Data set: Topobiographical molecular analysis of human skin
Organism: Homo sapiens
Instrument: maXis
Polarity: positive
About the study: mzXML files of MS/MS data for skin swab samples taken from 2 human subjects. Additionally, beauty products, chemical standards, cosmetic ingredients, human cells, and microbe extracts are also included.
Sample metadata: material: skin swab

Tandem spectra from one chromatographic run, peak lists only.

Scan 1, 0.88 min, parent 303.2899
<peaks>
97.0634 6
123.1140 5
153.1273 6
155.1786 9
159.1333 6
173.0597 6
177.1706 10
183.1140 6
192.1801 6
213.1866 6
215.1994 6
219.1320 5
229.2107 6
239.9315 7
240.1348 6
244.1598 6
247.2263 6
260.2607 6
265.2495 6
267.1569 6
277.0576 6
285.2777 100
286.2807 12
287.2726 4
291.0802 5
301.2150 6
301.2521 6
</peaks>

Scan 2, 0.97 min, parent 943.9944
<peaks>
437.8093 7
484.1877 8
943.9940 100
</peaks>

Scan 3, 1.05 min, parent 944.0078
<peaks>
272.8871 91
315.7995 86
472.9663 91
698.0269 100
</peaks>

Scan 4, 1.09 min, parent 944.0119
<peaks>
138.0478 100
283.1532 95
607.9272 86
664.9312 95
700.8868 91
</peaks>

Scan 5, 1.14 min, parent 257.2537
<peaks>
97.0660 21
101.0587 38
103.0755 79
107.0837 19
109.0998 35
111.0792 28
111.1168 33
117.0897 100
121.1016 23
123.1157 19
125.0937 19
129.0902 19
135.1148 27
139.1108 22
145.1216 35
149.1300 20
153.1293 36
159.1383 37
163.0731 27
163.1487 17
167.1454 28
173.1512 17
177.1551 19
187.1694 57
201.1809 30
215.1981 22
219.2074 27
237.2198 24
</peaks>

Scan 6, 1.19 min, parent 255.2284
<peaks>
101.0603 23
103.0749 60
111.0800 30
115.0815 16
117.0895 57
120.0775 16
122.1034 18
123.1143 27
125.0958 27
131.1039 21
135.1150 38
139.1120 25
145.1174 41
153.1272 24
159.1364 100
160.1361 15
167.1429 16
173.1516 42
187.1659 46
191.1066 16
191.1627 24
192.1607 16
195.1704 16
201.1837 38
215.1962 15
219.2032 20
233.2086 26
237.2182 37
</peaks>

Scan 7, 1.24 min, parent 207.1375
<peaks>
91.0501 4
92.0603 4
102.0545 6
109.0986 5
115.0526 6
117.0563 10
118.0627 10
128.0442 3
130.0633 5
132.0760 3
133.0837 5
141.0541 3
143.0733 8
144.0786 14
145.8138 3
146.0582 23
147.0629 8
159.0905 6
160.0758 4
160.0934 5
170.1149 11
171.1153 3
181.9505 3
188.0689 100
188.1258 21
189.0718 19
205.0930 10
207.1375 7
</peaks>

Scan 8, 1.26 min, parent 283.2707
<peaks>
95.0862 25
97.0961 51
103.0749 65
111.0807 41
111.1171 41
125.0961 26
131.1039 40
135.1165 33
139.1111 100
145.1224 34
148.0817 26
149.1296 35
153.1290 42
159.1391 52
163.1461 46
167.1437 34
173.1504 59
187.1655 71
195.1783 26
205.1914 33
207.2199 27
209.1890 41
215.1969 77
233.2102 31
243.2286 27
261.2559 36
265.2471 53
266.2557 31
</peaks>

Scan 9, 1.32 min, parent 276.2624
<peaks>
95.0815 5
99.9859 5
103.0758 10
106.0594 6
115.0767 5
117.0884 4
135.1133 5
144.0737 5
149.1263 4
173.1538 4
181.1582 5
187.1681 8
207.1369 5
219.2101 4
236.9351 5
237.2106 6
248.2276 4
255.2302 6
257.2451 100
258.2475 20
259.2514 4
</peaks>

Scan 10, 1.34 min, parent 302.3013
<peaks>
95.0844 6
96.9850 5
97.0633 6
109.1031 5
121.1037 5
131.1084 6
159.1370 6
173.1512 6
183.1169 7
187.1654 6
201.1830 5
202.1851 6
215.1989 5
223.2053 4
227.1174 5
258.2489 4
259.2503 13
276.2672 6
282.1639 5
285.2766 100
286.2774 19
291.2870 7
</peaks>

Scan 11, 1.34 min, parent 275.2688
<peaks>
103.0744 8
110.1021 6
118.0988 7
121.0993 7
131.1074 5
145.0609 6
159.1314 6
167.1374 6
173.1527 8
177.1611 6
181.1796 6
187.1720 6
213.9187 8
215.1388 6
216.0000 7
219.2085 7
253.9043 6
255.2175 6
257.2456 100
258.2507 14
</peaks>

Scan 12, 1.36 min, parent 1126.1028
<peaks>
119.0645 8
142.0642 11
146.0607 18
160.0934 8
188.0699 100
189.0728 17
205.0974 91
206.0966 8
209.0729 7
456.0838 8
475.8937 7
491.9311 7
543.2447 8
565.8951 9
631.8352 7
677.9711 5
789.9836 13
833.3695 9
873.9949 7
922.0129 72
923.0236 10
999.0311 7
</peaks>

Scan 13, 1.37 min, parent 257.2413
<peaks>
95.0834 6
101.0601 9
103.0742 14
107.0831 7
109.1025 9
111.0849 4
117.0910 18
121.1006 11
123.1188 5
125.0955 7
129.0904 5
131.1033 8
137.1314 6
139.1100 5
145.1206 9
149.1311 7
153.1232 7
159.1389 9
163.1460 5
173.1510 4
177.1608 6
187.1690 6
201.1820 5
205.1786 4
215.1999 8
219.2048 7
237.2203 4
257.2449 100
</peaks>

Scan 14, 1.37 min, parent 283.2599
<peaks>
103.0735 68
109.0979 26
111.0788 22
115.0738 28
117.0901 70
118.0914 23
120.0797 24
121.1003 57
125.0967 34
135.1145 54
137.1291 33
139.1104 100
149.1295 30
153.1259 31
159.1408 54
163.1507 80
167.1436 28
173.1508 39
177.1629 29
187.1680 33
195.1752 34
201.1815 90
209.1882 40
215.1983 27
229.2190 32
243.2345 37
247.2394 39
265.2503 32
</peaks>

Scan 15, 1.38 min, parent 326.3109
<peaks>
97.0978 3
103.0733 2
109.1005 5
111.0807 4
111.1159 4
113.1305 3
117.0933 3
121.1015 2
123.1156 3
125.0928 3
137.1323 3
141.1628 2
149.1287 2
163.1448 3
179.1834 4
187.1675 3
233.2072 3
249.2576 5
266.2509 3
267.2677 15
268.2690 5
285.2768 100
286.2796 23
287.2848 3
303.2880 24
304.2885 7
305.2973 2
326.3085 2
</peaks>

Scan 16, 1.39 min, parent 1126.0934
<peaks>
118.0622 6
119.0709 8
132.0755 7
144.0760 8
146.0593 22
159.0876 7
186.8865 7
188.0690 89
189.0719 23
190.0803 7
205.0957 100
206.1010 8
207.0984 5
335.1337 7
517.0165 7
607.2120 7
677.9839 11
789.9802 9
822.0952 8
922.0084 63
922.9982 16
923.9716 6
924.0291 5
943.9882 9
</peaks>

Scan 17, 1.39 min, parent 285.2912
<peaks>
97.0614 17
97.0991 24
103.0740 100
107.0842 23
109.1001 41
111.0786 20
111.1129 18
117.0909 37
121.1014 33
123.1146 16
125.0941 28
125.1340 22
131.1060 33
135.1144 33
139.1102 31
153.1253 18
159.1362 20
163.1476 23
167.1403 27
177.1619 19
187.1685 41
191.1753 16
201.1836 26
215.1988 43
216.2016 20
219.1969 17
229.2118 38
265.2499 38
</peaks>

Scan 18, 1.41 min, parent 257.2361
<peaks>
93.0721 26
95.0822 29
97.0646 36
103.0748 100
109.1014 50
111.0854 28
111.1138 30
117.0897 97
121.0997 69
131.1060 74
135.1162 40
137.1314 36
139.1117 68
143.1135 41
145.1193 68
149.1296 68
153.1244 37
159.1365 41
164.1487 37
167.1410 34
173.1517 77
177.1579 33
181.1608 35
187.1673 84
201.1832 65
215.1976 86
219.2045 43
237.2197 30
</peaks>

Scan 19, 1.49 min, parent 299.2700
<peaks>
95.0848 3
101.0596 2
103.0739 3
109.0991 3
117.0889 4
123.1148 2
126.0989 2
137.1311 2
187.1714 2
201.1843 4
221.2257 4
239.2349 15
240.2381 4
257.2463 100
258.2487 25
259.2494 6
275.2571 20
276.2603 6
277.2628 2
</peaks>

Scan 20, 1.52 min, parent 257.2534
<peaks>
95.0849 35
101.0544 13
103.0741 100
109.0996 24
111.0780 26
111.1139 18
115.0741 25
117.0903 37
121.0983 32
123.1161 16
125.0952 47
131.1054 41
135.1162 82
139.1099 44
145.1202 13
149.1302 28
150.1362 23
153.1274 15
159.1369 20
163.1489 22
167.1407 16
173.1517 28
181.1575 19
187.1642 37
201.1840 36
215.2018 18
219.2078 18
237.2169 15
</peaks>

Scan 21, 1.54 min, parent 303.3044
<peaks>
101.0643 8
109.1032 5
115.0742 9
117.0942 6
130.0588 7
131.1130 6
139.1108 4
142.9305 6
147.1131 6
151.1434 6
159.1339 5
167.1451 6
170.0675 5
173.1512 6
187.1697 6
191.1838 4
215.2048 4
223.1321 6
223.2538 7
229.2136 5
243.2379 6
245.0677 6
245.1704 6
257.2225 7
259.2480 6
285.2773 100
286.2790 24
</peaks>

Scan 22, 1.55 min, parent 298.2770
<peaks>
95.0860 2
103.0759 4
109.1006 4
111.1184 3
117.0920 2
123.1170 3
125.1318 3
137.1306 2
139.1122 3
145.1203 2
151.1472 2
181.1582 2
221.2200 3
239.2351 14
240.2344 2
257.2462 100
258.2496 19
275.2552 22
276.2592 5
</peaks>

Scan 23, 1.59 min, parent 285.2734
<peaks>
95.0840 4
97.1018 3
103.0740 14
109.1035 4
112.1182 4
125.0928 4
131.1041 7
139.1099 7
145.1231 6
149.1304 8
153.1254 4
155.1433 4
159.1390 3
167.1411 7
173.1511 4
177.1639 3
187.1662 4
191.1786 5
195.1732 7
201.1841 7
215.1997 5
219.1937 4
229.2128 6
243.2305 5
247.2406 7
248.2465 5
261.2399 3
285.2773 100
</peaks>

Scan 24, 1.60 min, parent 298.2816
<peaks>
95.0848 3
97.1000 4
103.0750 6
109.1026 4
117.0877 3
125.0962 4
127.1504 2
137.1289 3
141.1596 3
145.1209 3
146.1334 2
149.1311 3
159.1400 3
165.1642 3
167.1410 2
185.1512 4
187.1638 3
201.1827 3
219.2056 3
233.2133 3
237.2138 3
239.2353 17
240.2399 8
257.2461 100
258.2492 24
259.2539 3
275.2556 40
276.2596 10
</peaks>

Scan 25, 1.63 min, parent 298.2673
<peaks>
95.0843 2
104.0771 2
109.0993 7
121.1041 3
123.1137 4
131.1070 3
139.1469 2
145.1207 2
149.1337 3
151.1479 2
191.1733 3
239.2343 12
240.2383 2
257.2455 100
258.2498 21
275.2558 22
276.2616 5
281.2428 2
</peaks>

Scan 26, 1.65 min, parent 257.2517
<peaks>
97.0667 10
97.1025 10
101.0578 20
103.0741 100
109.1017 18
111.0780 24
115.0750 14
117.0900 23
121.1001 20
125.0944 20
125.1295 12
131.1044 18
135.1170 13
139.1103 26
145.1188 27
149.1305 20
153.1263 20
159.1358 12
160.1405 10
163.1470 25
173.1530 20
177.1593 17
181.1567 11
187.1687 41
195.1732 12
201.1836 23
215.2001 12
219.2078 19
</peaks>

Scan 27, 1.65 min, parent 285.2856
<peaks>
95.0835 26
101.0560 27
103.0745 100
109.1006 22
111.0795 39
113.0590 18
117.0900 33
125.0934 40
125.1330 15
131.1050 31
135.1154 53
139.1105 22
149.1297 29
153.1252 16
159.1362 34
163.1454 38
173.1535 22
177.1660 25
181.1634 16
187.1658 37
191.1762 16
201.1833 20
205.1884 17
215.2009 45
229.2119 31
243.2282 19
247.2353 29
265.2517 16
</peaks>

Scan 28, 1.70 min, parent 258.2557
<peaks>
95.0848 34
97.0652 22
97.0989 38
101.0592 28
103.0740 100
107.0853 37
109.0991 25
111.0807 42
117.0911 60
121.1016 30
125.0955 33
131.1039 21
135.1164 56
139.1108 33
145.1216 23
149.1306 64
159.1358 85
167.1416 44
173.1550 23
174.1546 21
187.1679 30
201.1815 51
205.1769 32
215.1976 24
219.2094 28
237.2189 28
239.1456 25
256.2585 30
</peaks>

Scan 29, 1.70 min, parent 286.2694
<peaks>
101.0627 19
103.0741 74
104.0786 37
107.0837 26
109.0997 42
111.0793 17
117.0898 27
121.1007 25
125.0958 23
129.0886 28
131.1053 24
135.1157 100
139.1099 37
145.1179 30
149.1299 18
159.1361 31
163.1511 28
177.1608 27
187.1698 42
201.1863 38
209.1870 20
215.2014 36
229.2183 32
233.2055 23
243.2257 33
247.2387 39
248.2418 19
261.2372 20
</peaks>

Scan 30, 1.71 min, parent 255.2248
<peaks>
95.0815 33
103.0743 93
107.0908 34
109.1001 24
111.0791 49
111.1165 52
117.0889 100
125.0971 22
135.1164 58
137.1361 22
139.1112 71
141.1273 29
143.1064 21
143.1445 21
145.1213 45
149.1303 45
151.1556 21
153.1272 36
159.1388 67
163.1282 21
173.1482 34
187.1680 32
191.1863 25
195.0988 23
201.1826 35
219.2061 69
237.2171 54
253.1065 26
</peaks>
